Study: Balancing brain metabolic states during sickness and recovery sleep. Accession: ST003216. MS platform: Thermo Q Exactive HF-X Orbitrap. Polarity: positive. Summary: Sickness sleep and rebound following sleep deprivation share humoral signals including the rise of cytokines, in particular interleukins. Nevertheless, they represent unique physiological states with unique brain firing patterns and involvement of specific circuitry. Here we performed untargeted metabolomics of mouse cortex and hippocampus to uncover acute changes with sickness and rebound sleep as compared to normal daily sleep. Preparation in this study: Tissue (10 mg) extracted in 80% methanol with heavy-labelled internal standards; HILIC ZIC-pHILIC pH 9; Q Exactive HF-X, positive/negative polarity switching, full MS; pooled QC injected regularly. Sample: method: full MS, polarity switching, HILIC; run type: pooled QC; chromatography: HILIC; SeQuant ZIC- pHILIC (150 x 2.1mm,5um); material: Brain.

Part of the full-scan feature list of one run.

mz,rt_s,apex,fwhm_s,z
104.070,15,6.3e6,13,-
124.087,21,9.8e6,10,-
128.107,21,9.3e6,22,-
104.070,21,7.3e6,9,-
128.107,25,8.3e6,11,-
124.087,34,8.5e6,5,-
104.071,34,6.7e6,8,-
128.107,36,8.9e6,16,-
104.071,45,6.7e6,8,-
124.087,47,9.1e6,5,-
104.070,48,7.2e6,17,-
128.107,55,7.7e6,7,-
124.087,60,8.9e6,11,-
128.107,62,8.1e6,5,-
104.070,65,7.4e6,18,-
836.542,77,1.0e7,8,1
272.222,79,1.0e7,7,1
748.526,81,8.3e6,7,1
792.553,81,8.0e6,8,1
764.521,81,7.8e6,7,1
768.553,81,6.8e6,7,1
714.468,83,3.2e8,8,1
628.194,83,1.0e8,9,1
702.212,83,8.5e7,9,1
473.191,83,4.8e7,8,1
776.231,83,4.3e7,8,1
637.304,83,2.6e7,8,1
429.088,83,2.0e7,10,1
654.331,83,1.8e7,8,1
307.128,83,1.6e7,8,1
850.250,83,1.6e7,8,1
248.059,83,1.3e7,12,-
730.462,83,1.2e7,9,1
529.254,83,1.0e7,8,1
536.165,83,9.6e6,9,1
79.384,83,8.9e6,8,-
79.384,83,6.3e6,8,-
371.101,84,1.9e8,9,1
355.069,84,8.7e7,9,-
554.175,84,7.9e7,10,1
297.082,84,6.4e7,12,1
445.119,84,4.1e7,9,1
480.156,84,2.3e7,11,1
463.130,84,1.9e7,12,1
356.068,84,1.8e7,10,1
224.063,84,1.8e7,11,-
190.071,84,1.7e7,13,1
119.085,84,1.6e7,3,-
357.066,84,1.3e7,9,1
149.045,84,9.9e6,12,-
223.063,86,1.2e8,12,1
299.061,86,2.5e7,11,1
225.043,86,2.3e7,11,1
281.051,86,1.4e7,11,1
298.081,86,1.0e7,12,1
341.304,87,2.7e7,16,1
359.315,87,2.3e7,13,1
389.111,87,1.6e7,12,1
788.615,87,1.0e7,18,1
832.584,87,6.6e6,13,1
760.584,88,1.0e8,17,1
782.568,88,4.4e7,14,1
806.568,88,3.2e7,13,1
376.341,88,2.5e7,10,1
808.585,88,1.4e7,13,1
810.600,88,1.4e7,14,1
732.552,88,1.3e7,14,-
786.600,88,1.1e7,14,1
758.568,88,9.3e6,14,1
332.119,88,7.1e6,11,1
454.290,88,6.6e6,21,-
451.317,89,3.0e7,19,1
149.023,89,9.8e6,36,-
284.302,89,7.6e6,13,1
734.569,90,1.1e7,17,1
355.284,90,9.2e6,17,1
284.254,90,7.2e6,13,1
119.085,91,1.3e8,16,1
325.321,91,3.8e7,22,1
135.080,91,3.7e7,12,1
284.294,92,1.4e9,21,1
415.211,92,6.3e8,16,1
432.237,92,3.0e8,17,1
567.581,92,1.4e8,16,1
298.274,92,3.4e7,14,1
107.085,92,1.5e7,16,1
71.072,92,1.5e7,19,-
91.054,92,1.4e7,14,1
71.073,92,1.0e7,22,-
281.138,93,3.5e7,16,1
282.279,93,2.8e7,18,1
539.550,93,2.0e7,14,1
256.263,94,1.2e8,18,1
192.115,96,8.1e6,11,1
228.195,97,9.0e6,13,1
526.292,98,9.2e6,14,1
302.196,102,3.3e7,7,1
426.357,102,1.2e7,10,1
174.149,103,7.5e7,10,1
359.217,103,6.8e6,8,1
524.370,104,2.5e7,9,1
400.341,104,1.5e7,9,1
172.133,104,7.2e6,10,1
344.227,104,7.1e6,7,1
522.355,106,4.5e7,8,1
544.339,106,7.1e6,9,1
496.339,107,1.5e8,7,1
372.310,107,1.3e7,6,1
128.107,107,1.3e7,41,1
300.201,107,1.1e7,4,-
420.258,107,6.8e6,7,1
283.175,107,6.3e6,4,-
216.196,108,5.2e7,6,1
239.149,108,2.1e7,4,-
256.175,108,1.0e7,4,-
239.139,108,6.2e6,7,1
192.159,109,4.7e8,4,-
220.118,109,4.3e7,3,-
266.151,109,4.3e7,3,-
195.122,109,3.5e7,4,-
247.166,109,1.2e7,3,-
151.096,109,1.1e7,3,-
132.102,109,8.6e6,4,-
212.095,110,1.5e8,4,-
124.087,110,2.8e7,6,1
125.071,110,2.6e7,4,-
114.091,110,1.1e7,15,-
181.026,111,3.1e7,46,1
190.107,111,3.0e7,4,1
171.113,111,3.0e7,9,1
198.052,111,1.5e7,25,-
104.070,112,3.1e7,10,1
194.084,113,1.9e7,8,-
212.095,115,1.6e8,15,1
118.086,115,1.4e7,19,-
114.091,115,9.3e6,37,-
104.070,120,2.6e7,10,-
123.055,124,4.5e7,8,-
123.055,134,8.1e7,11,-
144.982,134,6.6e6,16,-
123.055,137,8.7e7,9,-
198.052,138,1.3e7,17,1
246.206,148,8.8e6,22,-
123.055,149,8.6e7,11,-
114.091,152,9.0e6,7,-
124.087,155,1.2e7,12,-
203.183,158,1.3e7,13,-
246.206,158,1.3e7,10,-
128.107,159,1.7e7,8,-
203.183,163,1.7e7,4,-
124.087,164,4.4e7,10,-
83.060,165,1.1e7,9,-
123.055,168,1.1e8,20,-
98.071,171,1.7e7,7,1
112.087,171,1.3e7,7,1
110.071,171,7.5e6,4,1
126.102,171,7.2e6,9,1
99.055,171,6.8e6,7,-
202.180,172,2.2e8,16,-
114.091,172,1.0e7,21,-
128.107,175,2.3e7,18,-
239.139,175,1.9e7,7,1
246.206,175,1.9e7,18,1
248.222,176,1.7e7,6,1
524.370,176,6.9e6,4,1
202.180,177,4.2e9,4,1
123.055,177,8.5e8,3,1
124.087,177,1.0e8,15,1
496.339,177,6.5e7,4,1
102.091,177,6.4e7,4,1
247.166,177,1.6e7,3,1
203.177,177,1.6e7,4,-
522.354,177,1.3e7,6,1
84.081,177,8.0e6,6,-
123.055,178,1.0e9,4,1
266.151,178,6.1e7,4,1
125.071,178,2.4e7,4,1
298.096,178,6.2e6,3,-
123.055,180,5.5e8,4,1
118.086,180,9.2e6,9,1
212.095,182,5.2e7,6,-
220.118,182,3.3e7,6,-
104.070,182,9.2e6,13,-
212.095,186,5.4e7,54,-
114.091,186,8.5e6,11,-
124.087,187,1.0e7,7,-
220.118,193,5.4e7,18,1
114.091,199,8.3e6,7,-
104.070,202,8.9e6,10,-
118.086,202,6.5e6,39,-
104.071,208,8.7e6,4,-
114.091,210,8.4e6,19,-
104.070,223,9.4e6,18,-
128.107,230,8.1e6,5,-
128.107,232,9.8e6,11,-
114.091,234,9.1e6,17,-
232.154,234,6.7e6,15,1
124.087,235,9.6e6,7,-
136.062,236,4.1e7,5,1
114.091,240,8.6e6,6,-
124.087,241,1.2e7,19,-
268.104,245,5.6e8,17,1
269.101,245,8.2e6,16,1
136.062,248,1.1e8,13,1
479.191,248,7.5e6,18,1
114.066,249,1.3e7,7,1
124.087,256,1.1e7,8,-
114.066,257,5.9e7,7,1
128.107,257,1.0e7,20,-
114.091,257,9.0e6,18,-
104.070,257,7.3e6,18,-
114.066,259,6.1e7,6,1
114.066,262,6.9e7,11,1
124.087,262,1.0e7,6,-
137.081,263,2.1e7,6,-
104.071,263,8.1e6,6,-
128.107,268,1.1e7,17,-
101.060,270,1.5e7,7,-
281.140,270,1.4e7,6,-
83.049,270,8.1e6,6,-
119.070,271,2.4e7,6,-
104.070,271,9.8e6,8,-
137.081,272,1.4e8,10,1
154.107,272,3.7e7,8,-
101.060,272,2.3e7,7,-
71.049,276,7.1e6,9,1
154.107,279,4.4e7,11,1
119.070,279,2.7e7,6,1
83.049,279,1.4e7,12,1
124.087,279,1.0e7,7,-
138.084,279,8.7e6,18,1
137.081,280,1.6e8,7,1
114.091,280,8.7e6,10,-
298.166,280,6.9e6,21,-
281.140,281,2.4e7,15,1
119.070,281,2.4e7,17,-
101.060,281,2.4e7,15,1
128.107,285,9.5e6,9,-
114.091,288,8.8e6,8,-
121.072,294,4.1e7,6,-
137.046,296,1.3e7,5,-
121.072,299,7.1e7,14,1
124.087,301,9.3e6,15,-
129.105,302,6.4e6,6,-
176.113,305,2.6e7,6,-
121.072,307,5.7e7,8,-
137.046,309,5.7e7,5,1
129.105,309,2.3e7,7,-
137.046,312,5.9e7,11,1
128.107,312,9.6e6,18,1
114.091,312,9.3e6,21,-
166.086,315,5.7e7,17,-
176.113,316,9.0e7,16,1
129.104,316,3.6e7,7,-
120.081,316,2.4e7,9,1
128.107,316,1.1e7,8,1
175.110,317,6.6e6,17,-
129.104,319,3.1e7,8,-
120.081,319,2.0e7,8,-
124.087,320,1.1e7,25,-
104.070,320,1.1e7,10,-
204.123,329,1.4e7,10,-
129.105,331,8.0e6,10,-
104.071,334,1.1e7,8,-
104.071,336,1.2e7,5,-
114.091,336,9.3e6,9,-
118.086,337,9.7e6,8,-
171.113,337,6.5e6,9,-
189.087,339,7.4e6,23,-
204.123,340,3.6e7,10,1
124.087,342,8.8e6,35,-
104.071,343,1.4e7,6,-
128.107,343,8.3e6,26,-
114.091,344,1.0e7,12,-
132.102,344,8.2e6,10,-
104.071,345,1.5e7,14,-
118.086,349,2.6e7,6,-
132.102,349,1.9e7,5,-
139.119,349,1.3e7,7,-
104.071,353,1.5e7,9,-
132.102,356,6.6e7,7,1
204.123,357,2.1e8,9,-
118.086,357,6.8e7,8,1
139.119,357,6.0e7,7,-
86.096,357,8.8e6,7,1
194.084,357,8.4e6,15,-
171.113,358,9.1e6,27,-
118.086,359,7.4e7,14,1
132.102,360,7.2e7,5,1
139.119,361,7.0e7,9,1
86.096,361,1.0e7,8,-
114.091,361,1.0e7,15,-
92.110,361,9.6e6,10,-
204.123,362,2.9e8,8,1
118.086,362,9.1e7,6,1
132.102,362,8.0e7,11,-
104.071,362,1.7e7,6,-
139.119,367,3.6e7,6,-
137.046,369,2.5e7,5,-
114.091,371,9.9e6,14,1
171.113,371,8.6e6,7,-
137.046,375,1.2e8,6,-
139.119,376,5.6e7,8,-
269.088,377,3.9e7,14,1
137.046,378,1.4e8,9,-
132.102,379,4.1e7,15,-
139.119,380,6.8e7,8,-
92.110,380,1.4e7,12,-
212.095,381,1.3e8,26,-
114.091,381,1.0e7,9,-
156.072,383,2.7e7,5,-
150.058,384,2.6e7,5,-
104.070,384,1.8e7,24,-
194.084,386,1.0e7,45,-
171.113,387,9.4e6,19,-
156.072,391,1.0e8,8,-
138.049,391,1.5e7,18,-
150.058,392,5.4e7,12,1
138.055,392,1.1e7,10,1
133.032,392,8.5e6,14,1
114.091,396,9.8e6,16,-
118.086,396,8.4e6,15,-
124.087,396,6.9e6,8,-
104.071,404,1.8e7,8,-
104.071,406,1.9e7,19,-
205.097,406,1.2e7,5,-
205.097,412,2.4e7,8,1
188.071,412,2.1e7,10,1
244.093,412,1.8e7,10,1
114.091,413,9.8e6,17,-
112.050,415,2.4e7,10,-
171.113,419,8.8e6,7,-
118.086,420,2.1e7,7,-
171.113,424,9.4e6,5,-
118.086,427,8.0e7,5,1
104.070,427,1.8e7,6,-
130.086,427,1.1e7,6,-
72.081,427,9.9e6,6,1
214.091,427,7.5e6,103,-
77.091,428,8.1e6,10,-
118.086,429,7.9e7,7,1
124.100,429,5.8e7,8,-
171.113,429,8.8e6,14,-
124.100,430,5.6e7,9,-
130.086,430,1.4e7,6,1
194.084,430,1.1e7,59,1
104.071,431,2.1e7,6,-
114.091,431,9.7e6,28,-
122.084,433,2.3e7,3,-
116.071,435,6.2e7,5,-
149.023,435,7.8e6,55,-
122.084,438,1.6e8,5,-
116.070,441,3.2e8,5,1
122.084,441,2.6e8,9,1
70.065,441,9.6e6,5,1
116.070,444,3.4e8,5,1
121.081,444,7.8e6,11,1
70.065,445,9.7e6,8,-
170.092,448,6.9e6,8,1
114.091,454,1.0e7,12,-
171.113,454,8.3e6,18,-
284.098,456,1.1e7,9,1
152.057,456,1.1e7,10,1
104.070,457,3.0e7,9,-
118.086,457,8.5e6,20,-
162.112,458,4.4e8,6,1
192.108,458,1.5e7,3,-
160.133,458,7.8e6,5,-
171.113,460,7.4e6,6,-
114.091,462,1.0e7,7,-
167.061,463,9.8e6,10,1
247.057,463,7.2e6,10,1
192.108,464,7.7e7,7,-
182.081,464,6.3e7,11,1
184.088,464,6.3e7,8,1
146.117,464,4.9e7,6,-
161.092,464,3.2e7,7,1
160.133,464,3.1e7,6,1
145.099,464,1.3e7,7,-
138.082,464,1.1e7,9,1
174.085,464,1.1e7,7,-
165.054,464,9.8e6,9,1
212.095,465,1.7e8,84,1
145.100,466,1.2e7,9,1
194.084,466,9.5e6,12,-
146.118,468,6.3e7,6,1
104.071,468,2.8e7,5,-
171.113,468,8.7e6,12,-
116.071,469,6.8e6,5,-
104.071,472,2.9e7,3,-
104.071,475,3.2e7,7,-
118.086,475,9.3e6,12,-
122.081,477,6.3e6,14,-
118.086,479,1.0e7,34,-
104.071,480,3.3e7,14,1
175.108,480,2.3e7,9,1
114.091,480,1.0e7,18,-
122.081,482,1.0e7,5,1
310.113,485,2.5e7,10,1
274.092,485,1.8e7,10,1
